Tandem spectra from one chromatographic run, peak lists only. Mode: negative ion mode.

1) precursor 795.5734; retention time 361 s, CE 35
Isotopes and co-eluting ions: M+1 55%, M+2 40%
[130.086,762]
[168.114,1012]
[278.934,870]
[281.247,865]
[340.263,843]
[402.028,762]
[502.436,3457]
[520.447,4045]
[550.455,1655]
[561.275,824]
[632.148,778]
[642.082,912]
[759.597,10000]
[795.570,7798]

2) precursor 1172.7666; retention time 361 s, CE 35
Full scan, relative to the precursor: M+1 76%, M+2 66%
[122.067,1169]
[134.109,1113]
[215.930,1653]
[339.252,2090]
[553.819,1744]
[577.769,2339]
[589.561,1742]
[913.643,2045]
[1066.750,3125]
[1093.768,10000]
[1137.799,3616]

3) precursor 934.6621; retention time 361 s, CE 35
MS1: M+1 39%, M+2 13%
[96.947,249]
[116.021,321]
[122.143,449]
[122.153,369]
[129.066,373]
[160.932,407]
[360.365,569]
[492.117,541]
[633.406,647]
[678.421,1824]
[720.841,627]
[934.663,10000]

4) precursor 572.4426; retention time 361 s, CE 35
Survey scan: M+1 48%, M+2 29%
[87.105,2542]
[115.035,2416]
[145.181,2532]
[148.830,2522]
[328.284,6763]
[470.466,3147]
[480.295,7246]
[526.337,6743]
[526.481,10000]
[566.685,2634]

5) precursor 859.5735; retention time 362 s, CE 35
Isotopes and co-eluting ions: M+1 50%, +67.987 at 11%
[103.849,1691]
[111.899,1766]
[112.985,10000]
[122.164,1965]
[140.098,2388]
[229.780,2698]
[272.833,2666]
[329.919,2656]
[360.834,2627]
[637.744,3679]
[690.531,4202]
[777.554,3188]
[859.582,4978]

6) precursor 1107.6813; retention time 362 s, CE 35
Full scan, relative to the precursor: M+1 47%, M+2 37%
[109.994,1714]
[130.139,1838]
[136.006,1841]
[143.019,2129]
[146.107,2063]
[146.816,2042]
[316.163,2522]
[402.742,2566]
[458.157,2981]
[768.643,2583]
[1053.026,2842]
[1071.706,10000]

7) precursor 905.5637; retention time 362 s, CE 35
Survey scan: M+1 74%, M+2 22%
[97.952,1124]
[100.933,7266]
[111.099,1211]
[115.920,5303]
[158.975,10000]
[187.845,1616]
[197.001,1631]
[221.919,1562]
[238.064,1696]
[428.008,1833]
[498.493,2001]
[522.300,1947]
[625.233,2023]
[679.974,1835]

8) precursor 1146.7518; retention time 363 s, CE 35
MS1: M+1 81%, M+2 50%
[113.114,848]
[133.100,1115]
[139.866,1030]
[148.853,1256]
[167.982,1239]
[240.182,1241]
[300.126,1342]
[526.004,1606]
[680.917,1523]
[843.372,1672]
[942.921,1908]
[943.021,2310]
[1066.750,10000]
[1110.775,4373]

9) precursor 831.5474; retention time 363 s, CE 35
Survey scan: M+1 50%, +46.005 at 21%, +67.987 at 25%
[90.892,1902]
[112.985,8311]
[128.987,2333]
[139.816,2725]
[249.948,3101]
[278.905,3235]
[293.862,3252]
[293.947,4050]
[391.078,3530]
[686.826,4368]
[705.085,3384]
[746.586,10000]
[785.612,4819]

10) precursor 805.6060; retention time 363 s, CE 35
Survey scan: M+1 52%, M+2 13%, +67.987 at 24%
[127.992,480]
[132.979,531]
[144.890,492]
[258.856,630]
[263.759,630]
[374.038,672]
[503.440,1693]
[520.444,909]
[521.449,1331]
[551.456,1003]
[627.520,1324]
[628.522,4587]
[738.872,892]
[760.607,10000]

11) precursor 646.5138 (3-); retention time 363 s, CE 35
[173.405,10000]
[180.076,3760]
[222.087,3062]
[252.201,1523]
[270.171,1377]
[401.947,1489]
[448.316,3501]
[646.513,7202]
[760.763,1333]
[826.347,1494]
[843.681,1455]
[893.452,1726]
[1146.277,1506]
[1720.291,1702]

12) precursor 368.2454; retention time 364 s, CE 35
[94.002,1717]
[122.158,1987]
[142.932,1482]
[172.990,1485]
[183.050,1955]
[199.044,2561]
[224.076,6041]
[238.092,1652]
[268.065,2087]
[296.097,6061]
[324.092,10000]
[362.336,1829]

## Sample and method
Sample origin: Homo sapiens
MS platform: Obitrap ID-X Tribrid
Sample: decomposition stage: Skeletonised; time: 219 days post-mortem; method: HILIC, negative ESI, metabolomics; clinical group: deceased body donor; material: tibial bone
Dataset: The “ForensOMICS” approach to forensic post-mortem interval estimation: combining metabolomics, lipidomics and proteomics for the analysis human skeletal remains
